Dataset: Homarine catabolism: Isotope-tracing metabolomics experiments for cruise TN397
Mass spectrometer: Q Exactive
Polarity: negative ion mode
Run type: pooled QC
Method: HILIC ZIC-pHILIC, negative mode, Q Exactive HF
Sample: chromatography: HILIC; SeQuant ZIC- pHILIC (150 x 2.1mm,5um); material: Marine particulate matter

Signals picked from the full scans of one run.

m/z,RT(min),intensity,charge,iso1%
120.019,3.99,1.4e5,-,-
79.029,4.01,1.4e5,-,-
117.020,4.01,1.1e5,-,-
146.046,4.01,1.1e5,-,-
229.084,4.01,5.3e4,-,-
165.041,4.01,4.4e4,-,-
220.084,4.01,4.2e4,-,-
92.032,4.02,1.5e5,-,-
129.018,4.02,1.4e5,-,-
204.089,4.02,1.4e5,-,-
93.028,4.02,9.7e4,-,-
248.766,4.02,7.9e4,-,-
119.048,4.02,7.1e4,-,-
95.975,4.02,5.5e4,-,-
249.178,4.02,5.0e4,-,-
85.003,4.02,4.7e4,-,-
164.057,4.04,6.6e4,-,-
113.023,4.04,5.5e4,-,-
82.048,4.04,5.1e4,-,-
61.037,4.05,7.9e4,-,-
124.059,4.07,6.1e4,-,-
179.093,4.07,5.4e4,-,-
117.091,4.08,6.8e4,-,-
122.054,4.08,6.2e4,-,-
61.005,4.10,9.0e4,-,-
61.043,4.10,5.6e4,-,-
215.105,4.10,4.7e4,-,-
128.034,4.12,6.9e4,-,-
91.039,4.13,5.4e4,-,-
61.115,4.15,2.4e5,-,-
200.057,4.15,8.9e4,-,-
336.328,4.15,6.3e4,-,-
114.055,4.15,4.8e4,-,-
106.097,4.15,4.4e4,-,-
238.127,4.16,5.0e4,-,-
228.070,4.16,4.8e4,-,-
156.056,4.18,1.4e5,-,-
170.047,4.18,7.6e4,-,-
131.043,4.18,7.0e4,-,-
147.056,4.18,6.1e4,-,-
189.089,4.18,5.3e4,-,-
215.093,4.18,5.2e4,-,-
176.094,4.18,5.1e4,-,-
109.941,4.18,4.9e4,-,-
207.088,4.18,4.9e4,-,-
111.019,4.19,3.4e5,-,-
110.043,4.19,1.8e5,-,-
95.060,4.19,1.3e5,-,-
126.030,4.19,8.4e4,-,-
243.100,4.19,6.7e4,-,-
154.061,4.19,6.5e4,-,-
164.057,4.19,6.4e4,-,-
224.094,4.19,6.3e4,-,-
158.055,4.19,5.6e4,-,-
218.104,4.19,5.5e4,-,-
106.060,4.19,5.3e4,-,-
199.062,4.19,5.1e4,-,-
98.035,4.21,1.6e5,-,-
137.046,4.21,1.1e5,-,-
114.935,4.21,9.4e4,-,-
137.082,4.21,6.1e4,-,-
134.054,4.21,5.9e4,-,-
79.956,4.21,4.5e4,-,-
206.047,4.21,4.3e4,-,-
107.060,4.24,5.9e4,-,-
73.016,4.25,2.1e5,-,-
61.998,4.25,1.5e5,-,-
61.036,4.25,1.3e5,-,-
84.027,4.25,1.2e5,-,-
80.024,4.25,9.3e4,-,-
123.030,4.25,5.8e4,-,-
114.055,4.25,5.3e4,-,-
139.937,4.25,5.2e4,-,-
138.066,4.27,4.5e5,-,-
67.029,4.27,3.6e5,-,-
137.940,4.27,3.2e5,-,-
112.051,4.27,1.3e5,-,-
85.040,4.27,1.3e5,-,-
83.043,4.27,9.6e4,-,-
179.057,4.27,8.3e4,-,-
99.055,4.27,6.8e4,-,-
132.019,4.27,6.4e4,-,-
179.093,4.27,5.9e4,-,-
172.957,4.28,1.2e5,-,-
103.029,4.30,4.4e4,-,-
61.115,4.31,2.6e5,-,-
176.057,4.31,8.6e4,-,-
139.062,4.31,7.5e4,-,-
93.000,4.31,5.9e4,-,-
116.079,4.31,4.4e4,-,-
61.027,4.33,1.1e5,-,-
123.067,4.34,2.6e5,-,-
107.037,4.34,2.0e5,-,-
135.030,4.34,1.5e5,-,-
216.089,4.34,1.4e5,-,-
176.082,4.34,1.1e5,-,-
126.066,4.34,8.1e4,-,-
96.019,4.34,7.0e4,-,-
148.070,4.34,6.8e4,-,-
108.032,4.34,5.9e4,-,-
